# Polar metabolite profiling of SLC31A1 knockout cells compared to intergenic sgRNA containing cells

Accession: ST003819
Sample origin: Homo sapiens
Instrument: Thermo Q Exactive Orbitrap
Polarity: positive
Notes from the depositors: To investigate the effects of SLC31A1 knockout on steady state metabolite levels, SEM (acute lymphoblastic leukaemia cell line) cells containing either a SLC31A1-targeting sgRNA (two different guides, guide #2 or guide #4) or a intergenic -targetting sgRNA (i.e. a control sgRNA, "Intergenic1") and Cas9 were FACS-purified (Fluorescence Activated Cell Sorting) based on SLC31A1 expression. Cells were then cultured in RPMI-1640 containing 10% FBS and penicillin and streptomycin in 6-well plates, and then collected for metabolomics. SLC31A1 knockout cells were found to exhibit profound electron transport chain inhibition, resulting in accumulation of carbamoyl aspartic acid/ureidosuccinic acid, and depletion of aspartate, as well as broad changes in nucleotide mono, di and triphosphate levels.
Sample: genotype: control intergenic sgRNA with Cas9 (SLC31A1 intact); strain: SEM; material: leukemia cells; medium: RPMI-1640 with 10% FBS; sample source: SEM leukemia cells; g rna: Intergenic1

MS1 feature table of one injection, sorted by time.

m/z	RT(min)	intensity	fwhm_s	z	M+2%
130.159	5.05	1.2e6	17	1	-
217.140	5.05	3.9e5	16	-	-
414.223	5.07	3.7e5	22	-	-
140.079	5.07	3.7e5	13	-	-
176.105	5.07	2.4e5	14	-	-
89.995	5.09	4.3e5	21	-	-
418.008	5.09	3.6e5	54	-	-
414.034	5.11	1.1e6	21	-	-
413.775	5.11	3.4e5	32	-	-
413.960	5.13	3.2e5	38	-	-
152.082	5.15	3.6e5	13	-	-
414.230	5.16	4.6e5	45	-	-
89.997	5.20	1.5e6	7	-	-
89.995	5.20	4.3e5	6	-	-
413.783	5.20	4.2e5	61	-	-
379.972	5.22	7.2e5	49	-	-
417.996	5.22	3.8e5	49	-	-
227.084	5.22	2.3e5	13	-	-
813.973	5.24	7.7e5	59	1	-
396.979	5.24	4.6e5	48	-	-
414.235	5.24	3.5e5	9	-	-
103.500	5.24	3.3e5	8	-	-
413.983	5.26	1.8e6	47	-	-
137.071	5.26	1.5e6	9	-	-
380.963	5.26	4.7e5	51	-	-
212.102	5.30	7.4e5	8	-	-
198.087	5.30	6.2e5	8	-	-
403.005	5.30	6.1e5	7	-	-
184.108	5.30	3.8e5	7	-	-
243.061	5.30	3.6e5	36	-	-
313.103	5.30	3.3e5	11	-	-
194.092	5.30	2.7e5	11	-	-
111.081	5.32	1.9e6	37	-	-
170.045	5.32	1.8e6	11	1	-
243.097	5.32	1.8e6	8	1	-
302.087	5.32	1.7e6	7	1	-
104.070	5.32	1.5e6	7	-	-
244.081	5.32	1.5e6	8	1	-
199.071	5.32	1.2e6	8	-	-
290.087	5.32	1.0e6	8	-	-
